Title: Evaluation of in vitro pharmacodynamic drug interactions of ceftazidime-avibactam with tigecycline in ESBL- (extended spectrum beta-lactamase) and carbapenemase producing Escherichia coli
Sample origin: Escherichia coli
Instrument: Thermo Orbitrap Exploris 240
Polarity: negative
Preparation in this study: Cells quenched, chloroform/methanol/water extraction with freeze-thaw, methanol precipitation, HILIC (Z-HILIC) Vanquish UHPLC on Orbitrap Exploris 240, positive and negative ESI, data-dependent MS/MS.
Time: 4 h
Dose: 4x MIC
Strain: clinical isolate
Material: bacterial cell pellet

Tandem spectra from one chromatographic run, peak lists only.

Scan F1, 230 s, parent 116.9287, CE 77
peak_list <- data.frame(moz = c(59.0141, 91.0599, 99.9260, 116.9288),
  intensity = c(125, 40, 392, 999))

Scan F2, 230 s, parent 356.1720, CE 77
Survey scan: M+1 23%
peak_list <- data.frame(moz = c(87.4703, 92.0231, 98.9882, 108.6679),
  intensity = c(999, 874, 837, 855))

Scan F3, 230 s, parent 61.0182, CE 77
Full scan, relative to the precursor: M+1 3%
peak_list <- data.frame(moz = c(61.0182),
  intensity = c(999))

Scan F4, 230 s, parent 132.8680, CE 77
peak_list <- data.frame(moz = c(46.9656, 48.9091, 65.0147, 96.0878, 132.8682),
  intensity = c(35, 30, 48, 33, 999))

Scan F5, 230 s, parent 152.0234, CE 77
peak_list <- data.frame(moz = c(41.9986, 42.9956, 43.0020, 65.9986, 67.0021, 98.9130, 108.0206, 109.0245, 117.0223),
  intensity = c(837, 75, 142, 114, 149, 71, 325, 999, 67))

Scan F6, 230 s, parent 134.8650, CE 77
peak_list <- data.frame(moz = c(52.0166, 58.9365, 99.9264, 134.8658),
  intensity = c(38, 39, 92, 999))

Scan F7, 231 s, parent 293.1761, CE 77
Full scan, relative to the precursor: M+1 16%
peak_list <- data.frame(moz = c(71.0140, 192.1170, 193.1607, 220.1471, 221.1549, 236.1058, 293.1796),
  intensity = c(55, 87, 41, 609, 999, 684, 56))

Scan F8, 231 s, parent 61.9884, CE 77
peak_list <- data.frame(moz = c(45.9936, 61.9885),
  intensity = c(66, 999))

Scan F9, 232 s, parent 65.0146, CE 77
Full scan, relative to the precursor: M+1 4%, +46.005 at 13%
peak_list <- data.frame(moz = c(45.2775, 65.0146),
  intensity = c(23, 999))

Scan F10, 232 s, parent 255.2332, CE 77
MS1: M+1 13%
peak_list <- data.frame(moz = c(183.1383, 255.2333),
  intensity = c(10, 999))

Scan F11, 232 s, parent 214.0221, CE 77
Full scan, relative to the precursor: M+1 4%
peak_list <- data.frame(moz = c(52.0416, 58.9491, 68.9100, 71.0005, 74.9880, 82.9200, 95.0439, 99.9934, 100.9171, 110.0929, 112.1421, 131.1696, 135.1231, 146.1812, 147.8752, 149.0957, 161.0100, 169.2031, 177.9257, 186.0347, 199.7623),
  intensity = c(951, 688, 815, 984, 975, 849, 959, 923, 862, 992, 864, 955, 965, 748, 956, 877, 925, 999, 840, 804, 887))

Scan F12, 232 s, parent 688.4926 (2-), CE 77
peak_list <- data.frame(moz = c(227.2026, 253.2175, 255.2330, 267.2332, 281.2480),
  intensity = c(57, 999, 393, 57, 66))

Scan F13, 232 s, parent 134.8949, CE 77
peak_list <- data.frame(moz = c(78.0693, 99.9262, 104.0524, 134.8948),
  intensity = c(40, 171, 38, 999))

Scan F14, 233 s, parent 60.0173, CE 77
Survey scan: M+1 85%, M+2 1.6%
peak_list <- data.frame(moz = c(60.0173),
  intensity = c(999))

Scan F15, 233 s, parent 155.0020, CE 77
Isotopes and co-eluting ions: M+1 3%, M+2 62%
peak_list <- data.frame(moz = c(102.1140, 126.5585),
  intensity = c(999, 987))

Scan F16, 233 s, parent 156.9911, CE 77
peak_list <- data.frame(moz = c(57.0412, 59.0139, 66.9066, 130.0411),
  intensity = c(171, 999, 158, 347))

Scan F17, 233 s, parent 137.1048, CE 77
peak_list <- data.frame(moz = c(94.9813, 137.1049),
  intensity = c(61, 999))

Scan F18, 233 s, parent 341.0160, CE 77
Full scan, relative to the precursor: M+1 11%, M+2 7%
peak_list <- data.frame(moz = c(55.2197, 72.2637, 108.0207, 151.0266, 267.6103),
  intensity = c(86, 88, 108, 999, 102))

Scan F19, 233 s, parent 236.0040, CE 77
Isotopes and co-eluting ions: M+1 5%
peak_list <- data.frame(moz = c(65.9987, 151.0267, 157.8777, 177.0928, 192.1173),
  intensity = c(84, 999, 89, 140, 92))

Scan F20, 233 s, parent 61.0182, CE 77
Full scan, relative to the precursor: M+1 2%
peak_list <- data.frame(moz = c(61.0182),
  intensity = c(999))

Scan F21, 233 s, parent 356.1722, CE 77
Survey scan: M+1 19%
peak_list <- data.frame(moz = c(61.9888, 70.9035, 102.1139, 116.1759, 327.6124),
  intensity = c(999, 611, 600, 624, 622))

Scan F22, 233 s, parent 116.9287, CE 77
peak_list <- data.frame(moz = c(59.0140, 71.0507, 99.9259, 116.9288),
  intensity = c(155, 36, 298, 999))

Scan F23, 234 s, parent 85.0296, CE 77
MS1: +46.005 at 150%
peak_list <- data.frame(moz = c(44.8338, 85.0296),
  intensity = c(379, 999))

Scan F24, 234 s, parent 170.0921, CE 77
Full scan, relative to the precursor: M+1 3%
peak_list <- data.frame(moz = c(72.0091, 109.0757, 134.8660, 153.0657, 170.0921),
  intensity = c(437, 113, 180, 999, 644))

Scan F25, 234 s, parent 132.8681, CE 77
peak_list <- data.frame(moz = c(47.9756, 65.0146, 106.0411, 132.8681),
  intensity = c(29, 101, 60, 999))

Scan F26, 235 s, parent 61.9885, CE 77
peak_list <- data.frame(moz = c(45.9935, 61.9885),
  intensity = c(66, 999))

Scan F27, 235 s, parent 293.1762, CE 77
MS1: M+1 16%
peak_list <- data.frame(moz = c(71.0141, 192.1164, 220.1474, 221.1550, 236.1057, 236.1337, 274.8842, 293.1765),
  intensity = c(55, 76, 492, 999, 604, 41, 52, 52))

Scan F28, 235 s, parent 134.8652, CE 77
peak_list <- data.frame(moz = c(72.9566, 99.9261, 134.8658),
  intensity = c(26, 84, 999))

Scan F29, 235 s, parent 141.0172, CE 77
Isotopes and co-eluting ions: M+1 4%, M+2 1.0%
peak_list <- data.frame(moz = c(59.0140),
  intensity = c(999))

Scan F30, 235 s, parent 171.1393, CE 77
peak_list <- data.frame(moz = c(56.3198, 171.1400),
  intensity = c(334, 999))

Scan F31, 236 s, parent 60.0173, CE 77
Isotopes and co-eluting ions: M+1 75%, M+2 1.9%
peak_list <- data.frame(moz = c(60.0173),
  intensity = c(999))

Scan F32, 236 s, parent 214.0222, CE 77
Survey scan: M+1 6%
peak_list <- data.frame(moz = c(53.5931, 59.6617, 155.0439, 157.9739),
  intensity = c(999, 918, 903, 950))

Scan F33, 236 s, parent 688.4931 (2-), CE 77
peak_list <- data.frame(moz = c(227.2010, 253.2175, 255.2333, 267.2342, 281.2499),
  intensity = c(41, 999, 386, 57, 83))

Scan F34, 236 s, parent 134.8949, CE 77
peak_list <- data.frame(moz = c(43.6909, 50.8043, 57.3409, 58.5455, 61.1104, 90.5747, 99.9263, 134.8947),
  intensity = c(34, 43, 42, 43, 39, 38, 134, 999))

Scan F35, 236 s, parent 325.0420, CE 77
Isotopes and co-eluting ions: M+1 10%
peak_list <- data.frame(moz = c(79.9574, 151.0263, 183.0131),
  intensity = c(206, 999, 313))

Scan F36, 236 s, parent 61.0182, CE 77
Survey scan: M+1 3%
peak_list <- data.frame(moz = c(61.0182),
  intensity = c(999))

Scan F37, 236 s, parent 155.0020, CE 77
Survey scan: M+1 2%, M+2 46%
peak_list <- data.frame(moz = c(51.2910, 125.2367),
  intensity = c(829, 999))

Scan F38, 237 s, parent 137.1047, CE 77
peak_list <- data.frame(moz = c(47.0270, 76.0722, 105.0516, 137.1048),
  intensity = c(38, 43, 40, 999))

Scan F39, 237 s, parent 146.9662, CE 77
peak_list <- data.frame(moz = c(45.9935, 59.9408, 61.9885, 71.0506, 103.9693),
  intensity = c(55, 45, 999, 145, 46))

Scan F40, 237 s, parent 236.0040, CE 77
peak_list <- data.frame(moz = c(61.9889, 149.8639, 151.0266),
  intensity = c(192, 136, 999))

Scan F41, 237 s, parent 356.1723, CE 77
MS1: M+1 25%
peak_list <- data.frame(moz = c(61.9887, 151.1274, 214.9344, 304.2136),
  intensity = c(999, 773, 645, 839))

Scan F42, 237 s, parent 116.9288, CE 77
peak_list <- data.frame(moz = c(59.0140, 99.9262, 116.9288),
  intensity = c(257, 360, 999))

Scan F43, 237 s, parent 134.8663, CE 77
peak_list <- data.frame(moz = c(41.0922, 56.7123, 64.4098, 78.5894, 86.7943, 99.9258, 134.8658),
  intensity = c(25, 29, 30, 27, 26, 74, 999))

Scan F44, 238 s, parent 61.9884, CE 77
peak_list <- data.frame(moz = c(45.9935, 61.9885),
  intensity = c(68, 999))

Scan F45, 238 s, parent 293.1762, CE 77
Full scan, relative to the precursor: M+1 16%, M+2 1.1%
peak_list <- data.frame(moz = c(71.0139, 192.1163, 220.1470, 221.1548, 236.1056, 274.8813, 293.1776),
  intensity = c(40, 86, 554, 999, 579, 75, 51))

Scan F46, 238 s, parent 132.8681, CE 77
peak_list <- data.frame(moz = c(65.0147, 126.0697, 132.8681),
  intensity = c(48, 33, 999))

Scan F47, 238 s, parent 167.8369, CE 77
peak_list <- data.frame(moz = c(43.7592, 54.7801, 58.1517, 58.6072, 68.7434, 75.3300, 92.0155, 132.8683, 139.4306, 167.8371),
  intensity = c(165, 162, 151, 153, 151, 152, 172, 999, 162, 174))

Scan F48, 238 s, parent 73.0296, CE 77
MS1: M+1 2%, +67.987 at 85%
peak_list <- data.frame(moz = c(73.0297),
  intensity = c(999))

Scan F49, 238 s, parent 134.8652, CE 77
peak_list <- data.frame(moz = c(55.2763, 61.3835, 99.9262, 127.5128, 134.8657),
  intensity = c(27, 30, 111, 30, 999))

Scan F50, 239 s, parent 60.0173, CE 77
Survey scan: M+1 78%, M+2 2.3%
peak_list <- data.frame(moz = c(59.0140, 60.0173),
  intensity = c(6, 999))

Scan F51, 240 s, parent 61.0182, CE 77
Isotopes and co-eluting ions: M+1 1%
peak_list <- data.frame(moz = c(61.0182),
  intensity = c(999))
